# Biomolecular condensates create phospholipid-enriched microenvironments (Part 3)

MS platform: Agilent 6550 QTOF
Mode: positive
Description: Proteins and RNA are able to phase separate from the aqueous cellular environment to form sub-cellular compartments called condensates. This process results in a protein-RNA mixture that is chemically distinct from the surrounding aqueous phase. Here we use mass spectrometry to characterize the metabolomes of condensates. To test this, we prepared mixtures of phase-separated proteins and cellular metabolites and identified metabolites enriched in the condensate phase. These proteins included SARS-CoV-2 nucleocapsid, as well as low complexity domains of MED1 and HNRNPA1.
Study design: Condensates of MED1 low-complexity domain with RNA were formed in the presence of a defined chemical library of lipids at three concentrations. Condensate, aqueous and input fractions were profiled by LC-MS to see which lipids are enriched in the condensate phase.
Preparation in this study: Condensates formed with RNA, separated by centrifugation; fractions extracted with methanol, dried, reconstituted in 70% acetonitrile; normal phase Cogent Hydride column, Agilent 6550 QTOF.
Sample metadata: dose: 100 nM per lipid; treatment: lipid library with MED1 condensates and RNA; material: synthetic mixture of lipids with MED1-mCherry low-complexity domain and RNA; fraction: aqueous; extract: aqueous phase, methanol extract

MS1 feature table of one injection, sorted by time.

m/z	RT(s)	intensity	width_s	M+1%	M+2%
275.124	549	5.6e3	11	-	-
297.207	549	5.5e3	14	-	-
643.105	549	5.3e3	12	-	-
201.150	549	5.0e3	15	-	-
934.640	549	4.6e3	17	-	-
353.012	550	3.2e4	12	-	-
399.107	550	2.3e4	32	20	-
701.022	550	1.8e4	11	50	-
197.154	550	1.7e4	75	-	-
1047.035	550	9.9e3	9	60	56
1045.038	550	8.4e3	7	-	-
524.022	550	8.2e3	8	-	-
575.550	550	6.9e3	13	-	-
573.535	550	6.5e3	11	-	-
525.021	550	6.4e3	5	-	-
706.453	550	6.1e3	24	-	-
252.171	551	1.8e4	14	-	-
411.285	551	1.2e4	41	-	-
721.006	551	1.2e4	13	-	-
399.351	551	5.2e3	18	-	-
264.159	551	5.0e3	10	-	-
193.122	551	4.3e3	7	-	-
371.000	552	2.3e4	15	-	-
139.087	552	1.4e4	18	-	-
185.092	552	1.3e4	15	-	-
559.519	552	1.1e4	12	51	-
372.996	552	1.0e4	14	-	-
263.124	552	7.8e3	31	-	-
125.093	552	6.2e3	22	-	-
355.229	552	6.2e3	8	-	-
342.302	552	5.7e3	29	-	-
249.149	552	4.0e3	9	-	-
547.519	553	2.5e4	11	37	-
220.170	553	2.0e4	97	-	-
412.279	553	1.5e4	46	-	-
371.257	553	1.3e4	41	-	-
253.179	553	9.9e3	42	-	-
561.534	553	6.8e3	11	-	-
289.141	553	5.2e3	5	-	-
332.243	553	5.1e3	13	-	-
268.163	553	4.9e3	6	-	-
593.489	553	4.8e3	6	-	-
316.179	553	4.7e3	14	-	-
324.188	553	4.6e3	8	-	-
141.065	553	4.3e3	6	-	-
318.301	554	2.7e4	10	35	-
384.258	554	2.6e4	46	-	-
370.249	554	1.8e4	26	-	-
262.180	554	1.7e4	16	-	-
150.076	554	1.7e4	30	-	-
86.060	554	1.7e4	32	-	-
719.010	554	1.4e4	13	35	-
247.226	554	7.4e3	34	-	-
399.321	554	7.2e3	27	-	-
397.340	554	6.4e3	24	-	-
340.217	554	5.5e3	6	-	-
336.326	554	5.3e3	9	-	-
427.353	554	5.0e3	7	-	-
156.077	554	5.0e3	6	-	-
480.513	554	4.8e3	4	-	-
212.200	554	4.1e3	6	-	-
138.091	555	3.1e4	85	-	-
531.489	555	2.7e4	11	44	-
283.201	555	2.2e4	47	-	-
261.144	555	1.8e4	9	-	-
533.503	555	1.6e4	9	-	-
72.044	555	1.6e4	29	-	-
461.359	555	1.4e4	37	-	-
249.073	555	1.0e4	15	-	-
257.177	555	1.0e4	5	-	-
264.196	555	9.8e3	18	-	-
184.047	555	7.5e3	35	-	-
299.184	555	6.3e3	6	-	-
723.004	555	5.2e3	8	-	-
180.139	555	4.9e3	7	-	-
207.136	555	4.6e3	5	-	-
363.251	555	4.1e3	4	-	-
473.265	556	2.5e4	49	42	-
545.504	556	1.6e4	10	-	-
211.135	556	1.3e4	13	-	-
262.105	556	1.2e4	10	-	-
343.257	556	9.3e3	19	-	-
385.305	556	7.6e3	26	-	-
413.275	556	7.2e3	29	-	-
106.050	557	2.1e4	5	-	-
332.110	557	1.1e4	7	-	-
355.292	557	1.0e4	9	-	-
565.458	557	9.8e3	6	-	-
517.473	558	3.1e4	10	-	-
344.115	558	1.4e4	33	-	-
446.261	558	1.3e4	5	-	-
291.266	560	3.0e4	123	-	-
505.472	561	2.3e4	8	-	-
354.012	563	2.9e4	6	-	-
655.124	567	3.1e4	11	-	-
345.070	568	2.4e4	13	-	-
312.326	579	2.4e4	11	-	-
360.363	579	2.3e4	5	-	-
209.118	581	2.2e4	40	-	-
342.337	582	3.0e4	9	-	-
238.116	582	1.9e4	38	-	-
284.295	585	3.2e4	9	-	-
323.135	585	3.1e4	46	-	-
138.091	585	3.1e4	40	-	-
326.204	585	2.8e4	47	-	-
302.197	585	2.6e4	43	-	-
314.305	587	2.5e4	5	-	-
478.322	587	1.6e4	6	-	-
442.389	590	1.4e4	7	-	-
130.050	590	1.3e4	10	-	-
256.263	590	1.2e4	10	-	-
258.279	591	3.5e4	12	-	-
370.091	591	2.5e4	11	-	-
159.076	592	3.2e4	14	-	-
246.109	592	2.6e4	11	-	-
247.093	592	2.6e4	13	-	-
186.088	592	1.9e4	10	-	-
165.113	592	1.1e4	7	-	-
275.136	594	1.5e4	6	-	-
305.299	594	1.4e4	4	-	-
416.373	595	3.7e4	11	-	-
191.103	595	2.3e4	29	-	-
286.274	595	1.1e4	4	-	-
476.359	596	1.9e4	10	-	-
637.135	597	2.6e4	9	-	-
368.425	597	1.9e4	9	-	-
244.264	597	1.2e4	6	-	-
254.175	598	1.2e4	12	-	-
228.232	599	2.0e4	13	-	-
267.214	599	1.2e4	17	-	-
360.035	599	1.2e4	4	-	-
653.124	599	1.2e4	4	-	-
124.083	600	2.3e4	14	-	-
291.012	600	1.5e4	8	-	-
388.342	600	1.2e4	6	-	-
121.051	600	1.0e4	21	-	-
367.148	601	3.3e4	11	-	-
400.342	601	2.4e4	12	-	-
209.193	601	1.5e4	30	-	-
302.305	601	1.4e4	7	-	-
252.240	601	1.3e4	22	-	-
249.221	601	1.0e4	18	-	-
291.266	601	9.3e3	15	-	-
214.181	602	3.3e4	12	-	-
312.190	603	2.4e4	43	-	-
209.154	603	1.3e4	29	-	-
369.312	603	1.1e4	13	-	-
342.015	603	9.6e3	12	-	-
137.096	604	2.5e4	10	-	-
226.179	604	2.4e4	13	-	-
219.138	604	1.8e4	36	-	-
195.185	604	1.7e4	13	-	-
193.159	604	1.5e4	7	-	-
343.224	604	1.4e4	18	-	-
383.327	604	1.1e4	11	-	-
210.187	604	1.1e4	7	-	-
343.260	604	1.1e4	14	-	-
349.018	604	9.1e3	10	-	-
313.247	605	9.9e3	8	-	-
473.265	606	3.0e4	41	-	-
371.049	606	2.9e4	9	-	-
291.130	606	1.9e4	10	-	-
185.056	606	1.7e4	10	-	-
213.185	606	1.3e4	22	-	-
242.284	607	3.4e4	12	-	-
260.166	607	1.7e4	35	-	-
355.296	607	1.1e4	12	-	-
241.217	607	1.0e4	26	-	-
219.100	607	9.5e3	8	-	-
317.057	608	1.4e4	16	-	-
235.170	608	1.4e4	28	-	-
263.235	608	1.3e4	28	-	-
371.289	608	1.1e4	12	-	-
412.282	609	3.4e4	37	33	-
226.152	609	2.8e4	44	-	-
319.167	609	1.5e4	10	-	-
198.128	609	1.2e4	7	-	-
199.169	609	9.6e3	19	-	-
237.222	610	3.0e4	53	-	-
283.204	610	2.7e4	22	-	-
309.253	610	2.6e4	10	-	-
181.170	610	2.4e4	13	-	-
444.369	610	2.2e4	12	-	-
227.206	610	1.6e4	10	-	-
224.129	610	1.5e4	30	-	-
312.362	610	1.3e4	7	-	-
208.170	610	1.3e4	30	-	-
367.223	610	1.3e4	15	-	-
269.247	610	9.7e3	6	-	-
385.306	610	9.2e3	10	-	-
139.087	611	3.7e4	9	-	-
282.207	611	3.6e4	10	-	-
257.933	611	3.1e4	19	-	-
185.092	611	2.5e4	9	-	-
461.359	611	2.5e4	35	-	-
379.183	611	1.6e4	23	-	-
197.154	611	1.4e4	28	-	-
721.507	611	1.1e4	15	-	-
222.116	612	2.1e4	39	-	-
371.254	612	1.8e4	31	-	-
